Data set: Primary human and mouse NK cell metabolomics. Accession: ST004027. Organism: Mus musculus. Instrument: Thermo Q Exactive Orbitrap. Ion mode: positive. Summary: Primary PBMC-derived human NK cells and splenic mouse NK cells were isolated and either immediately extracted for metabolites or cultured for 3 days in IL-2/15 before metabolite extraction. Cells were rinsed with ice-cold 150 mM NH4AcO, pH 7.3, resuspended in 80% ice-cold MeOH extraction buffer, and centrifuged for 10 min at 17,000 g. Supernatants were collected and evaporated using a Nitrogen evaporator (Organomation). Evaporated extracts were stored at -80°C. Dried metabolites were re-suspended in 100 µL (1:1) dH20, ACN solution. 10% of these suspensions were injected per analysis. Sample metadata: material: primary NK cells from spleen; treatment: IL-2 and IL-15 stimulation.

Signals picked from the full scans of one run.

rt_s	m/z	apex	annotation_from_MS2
21	113.108	4.4e4
49	83.061	1.4e5
49	113.108	4.7e4
54	171.113	2.1e5	C8H15N2O2+
59	99.056	3.2e4
61	79.022	1.5e5
63	139.123	4.8e4
68	88.076	7.6e4
72	83.061	1.7e5
72	81.045	4.8e4
75	113.108	5.4e4
77	423.182	2.9e4
81	79.022	1.4e5
86	114.092	5.2e4
100	113.108	4.8e4
102	212.087	2.8e4
107	904.590	3.0e5
107	836.543	1.7e5	C46H78NO10P [M+H]+
107	838.557	9.5e4
107	790.561	6.4e4
107	812.543	5.3e4
107	930.425	5.2e4
107	788.544	4.8e4
107	914.430	3.1e4
107	682.362	2.6e4
107	902.573	2.5e4
107	876.558	2.5e4
109	902.394	8.7e5
109	680.480	6.1e5
109	886.400	5.7e5
109	654.331	2.8e5
109	869.372	7.0e4
109	885.366	7.0e4
109	536.165	6.1e4
109	344.226	5.9e4
109	330.209	5.6e4
109	212.091	4.7e4
109	100.265	4.1e4
109	840.572	3.9e4
109	75.608	3.1e4
109	776.231	3.0e4
109	702.212	2.9e4
109	628.194	2.8e4
109	637.305	2.8e4
109	814.557	2.8e4
109	764.521	2.6e4
109	98.488	2.4e4
109	777.232	2.4e4
111	391.284	3.2e5
111	663.453	1.0e5
111	750.541	5.7e4
111	419.315	5.0e4
111	384.772	4.1e4
111	708.511	3.9e4
111	610.184	3.8e4
111	818.604	3.0e4
111	718.537	2.4e4
111	584.473	2.4e4
111	644.494	2.3e4
111	482.405	2.3e4
113	338.341	3.9e6
113	352.321	9.3e5	C22H42NO2+
113	355.368	7.5e5
113	244.191	6.7e5	C13H26NO3+
113	386.326	5.2e5
113	675.676	4.5e5
113	304.248	3.5e5
113	226.180	2.9e5
113	83.061	2.6e5
113	209.154	2.3e5
113	354.336	2.1e5
113	806.569	1.4e5
113	198.185	1.4e5
113	431.384	1.3e5
113	403.353	1.3e5
113	173.132	1.2e5
113	724.527	1.2e5
113	191.143	1.1e5
113	383.399	1.0e5
113	723.660	1.0e5
113	768.552	1.0e5
113	794.604	9.3e4
113	836.615	9.2e4
113	163.148	8.8e4
113	312.326	8.3e4
113	748.527	7.9e4
113	287.221	7.7e4
113	308.294	7.6e4
113	832.585	7.5e4
113	399.250	7.0e4
113	466.175	6.8e4
113	208.170	6.3e4
113	700.572	6.3e4
113	368.316	5.7e4
113	678.506	5.6e4
113	424.363	5.5e4
113	468.389	5.3e4
113	211.169	5.1e4
113	209.177	5.0e4
113	730.537	4.9e4
113	181.159	4.9e4
113	409.281	4.8e4
113	227.164	4.5e4
113	744.552	4.2e4
113	556.442	3.9e4
113	647.644	3.8e4
113	766.535	3.7e4
113	245.175	3.7e4
113	210.197	3.7e4
113	512.416	3.6e4
113	740.522	3.5e4
113	449.348	3.2e4
113	392.254	3.0e4
113	397.379	2.9e4
113	256.227	2.9e4
113	600.468	2.8e4
113	394.352	2.8e4
113	350.305	2.7e4
113	170.154	2.6e4
113	756.552	2.5e4
113	210.185	2.5e4
113	149.132	2.4e4
113	175.148	2.4e4
113	363.253	2.4e4
113	754.537	2.3e4
113	707.666	2.2e4
113	142.159	2.1e4
113	540.447	2.1e4
113	111.117	2.1e4
113	496.420	2.1e4
115	393.286	3.0e6
115	376.259	1.0e6
115	760.584	8.5e5	PC 34:1, C42H82NO8P [M+H]+
115	336.326	8.2e5
115	228.196	7.0e5	C13H26NO2+
115	404.219	5.1e5
115	758.569	3.6e5
115	732.553	3.2e5
115	782.569	2.8e5
115	810.600	2.8e5	PC 38:4, C46H84NO8P [M+H]+
115	784.584	2.6e5
115	808.585	2.3e5
115	554.287	2.1e5
115	313.143	1.9e5
115	310.310	1.8e5
115	706.538	1.7e5
115	734.568	1.5e5
115	421.317	1.3e5
115	199.169	1.2e5
115	834.600	1.1e5
115	279.159	1.1e5
115	149.023	1.1e5
115	437.373	9.5e4
115	432.251	7.6e4
115	370.331	7.1e4
115	463.364	6.3e4
115	324.289	6.1e4
115	704.522	5.7e4
115	752.558	5.0e4
115	453.368	5.0e4
115	558.319	4.7e4
115	796.619	4.7e4
115	335.294	4.7e4
115	353.352	4.7e4
115	438.378	4.6e4
115	319.299	4.4e4
115	380.337	4.4e4
115	366.373	4.2e4
115	415.389	4.2e4
115	229.180	4.1e4
115	838.629	4.0e4
115	84.509	3.9e4
115	820.619	3.9e4
115	399.394	3.7e4
115	321.315	3.6e4
115	82.053	3.5e4
115	792.588	3.4e4
115	778.572	3.3e4
115	408.368	3.2e4
115	326.305	3.1e4
115	87.399	3.0e4
115	777.561	2.6e4
115	780.551	2.5e4
115	212.201	2.5e4
115	242.211	2.4e4
115	718.573	2.4e4
115	135.117	2.1e4
115	372.347	2.1e4
117	786.600	7.1e5	C44H85NO8P+
117	387.193	4.7e5
117	404.206	3.9e5
117	530.287	3.5e5	C26H45NO8P+
117	236.113	1.8e5
117	387.180	1.7e5
117	812.614	1.2e5
117	746.604	1.0e5
117	243.183	9.5e4
117	205.143	9.4e4
117	256.263	9.3e4
117	556.304	8.7e4
117	814.631	8.7e4
117	768.589	8.5e4
117	222.170	7.2e4
117	284.294	6.8e4
117	159.065	6.1e4
117	508.303	5.4e4
117	282.279	4.9e4
117	334.310	4.9e4
117	296.258	4.8e4
117	432.237	4.4e4
117	193.159	4.1e4
117	746.567	4.0e4
117	794.566	3.2e4
117	772.619	3.1e4
117	330.170	2.8e4
117	327.336	2.8e4
117	280.263	2.7e4
117	744.589	2.6e4
117	229.143	2.4e4
117	223.096	2.3e4
117	772.583	2.3e4
117	190.050	2.2e4
117	389.268	2.1e4
119	370.404	1.0e5
119	191.164	9.9e4
119	342.373	7.1e4
119	703.574	6.5e4
119	81.045	5.2e4
119	167.070	4.7e4
119	795.608	3.8e4
119	221.154	3.2e4
119	208.191	3.0e4
119	225.148	2.9e4
119	191.128	2.9e4
119	239.128	2.6e4
119	316.211	2.2e4
119	502.292	2.1e4
121	314.341	5.7e5
121	255.206	4.9e5	C14H27N2O2+
121	195.102	1.4e5
121	207.159	1.0e5
121	158.154	7.8e4
121	272.222	6.7e4
121	224.185	6.4e4
121	214.180	5.7e4
121	241.191	4.8e4
121	192.138	4.8e4
121	328.321	3.7e4
121	123.081	3.6e4
121	181.122	3.5e4
121	272.185	3.3e4
121	428.373	3.1e4
121	254.211	3.1e4
121	242.175	2.9e4
121	482.323	2.8e4
121	163.075	2.7e4
121	298.310	2.4e4
121	426.357	2.4e4
121	410.238	2.4e4
121	219.138	2.4e4
121	288.289	2.3e4
121	211.133	2.3e4
124	180.159	4.6e5
124	286.310	1.4e5
124	524.371	1.3e5
124	251.128	1.2e5
124	164.136	9.9e4
124	107.071	7.0e4
124	292.240	5.6e4
124	233.117	5.4e4
124	400.342	5.4e4
124	201.127	4.9e4
124	330.336	3.8e4
124	227.175	3.8e4
124	179.107	3.7e4
124	163.112	3.6e4
124	522.355	3.5e4
124	149.060	3.1e4
124	99.056	3.1e4
124	200.164	2.9e4
124	232.191	2.8e4
124	172.169	2.5e4
124	258.206	2.4e4
124	217.122	2.4e4
124	183.138	2.1e4
126	258.279	5.5e5
126	88.113	3.6e5
126	496.339	1.4e5	LPC 16:0, C24H50NO7P [M+H]+
126	216.196	6.7e4
126	169.086	5.0e4
126	324.201	3.0e4
126	398.238	2.9e4
126	272.258	2.8e4
126	336.201	2.8e4
126	141.091	2.6e4
126	290.269	2.6e4
126	169.122	2.3e4
126	329.316	2.2e4
126	382.243	2.2e4
126	482.360	2.1e4
128	230.248	2.0e6
128	171.149	8.6e5
128	149.117	9.2e4
128	264.209	8.3e4
128	301.285	6.2e4
128	199.144	4.2e4
128	166.144	3.7e4
128	172.133	3.7e4
128	183.102	3.4e4
128	266.205	3.2e4
128	388.253	2.6e4
128	369.351	2.3e4
128	372.310	2.2e4
128	278.160	2.1e4
130	244.190	2.0e6	C13H26NO3+
130	226.180	1.1e6	C13H24NO2+
130	198.185	1.7e5
130	289.248	1.4e5
130	274.274	6.4e4
130	343.295	4.3e4
130	383.217	3.6e4
132	135.102	8.6e5
132	122.097	3.2e5
132	152.128	3.1e5
132	156.138	1.5e5	C9H18NO+
132	300.201	1.2e5
132	130.086	3.4e4
132	89.060	3.3e4
132	142.123	3.2e4
135	192.159	5.6e5	Triisopropanolamine, C9H21NO3 [M+H]+
135	230.175	2.5e5
135	212.164	1.7e5
135	179.064	1.6e5
135	239.149	1.3e5
135	167.107	1.3e5
135	256.175	1.2e5
135	185.117	6.8e4
135	246.242	3.7e4
135	221.170	3.2e4
135	187.144	3.1e4
135	184.170	2.6e4
135	220.154	2.5e4
137	195.123	3.1e5
137	216.159	2.5e5	C11H22NO3+
137	198.149	2.5e5	C11H20NO2+
137	143.107	1.4e5
137	302.196	7.8e4
137	212.149	7.3e4
137	171.102	5.0e4
137	117.091	4.0e4
137	380.173	3.4e4
137	228.123	3.3e4
137	227.128	3.3e4
137	186.112	3.3e4
137	202.144	3.0e4
137	184.133	3.0e4
137	180.102	2.9e4
137	239.139	2.7e4
137	382.342	2.6e4
137	258.170	2.6e4
137	125.096	2.6e4
137	230.139	2.3e4
137	153.091	2.3e4
137	199.096	2.3e4
137	313.175	2.1e4
139	152.071	1.5e5
139	212.084	5.2e4
139	100.076	2.6e4
141	212.095	5.7e6	C7H18NO4S+
141	171.113	3.4e5	C8H15N2O2+
141	74.097	2.0e5
141	234.077	1.4e5
141	250.051	6.4e4	C7H17KNO4S+
141	423.182	5.5e4
141	231.134	3.8e4
141	188.128	2.8e4
141	123.040	2.4e4
143	114.092	1.2e5	C6H12NO+
143	257.153	5.5e4
143	212.106	4.1e4
143	213.094	2.6e4
143	445.164	2.5e4
146	208.154	2.0e5	C9H22NO4+
146	144.982	2.7e4
148	79.022	1.7e5
148	95.061	4.6e4	C5H7N2+
152	181.026	1.1e5
152	198.053	8.9e4
152	222.052	5.4e4
155	212.087	4.4e4
159	83.061	2.0e5
159	113.108	5.0e4
177	123.055	4.8e4
180	82.053	3.1e4
182	284.331	8.3e4	C19H42N+
182	113.108	4.9e4
187	202.180	8.5e4	C11H24NO2+
189	79.022	1.5e5
194	171.113	2.1e5
200	171.113	2.1e5
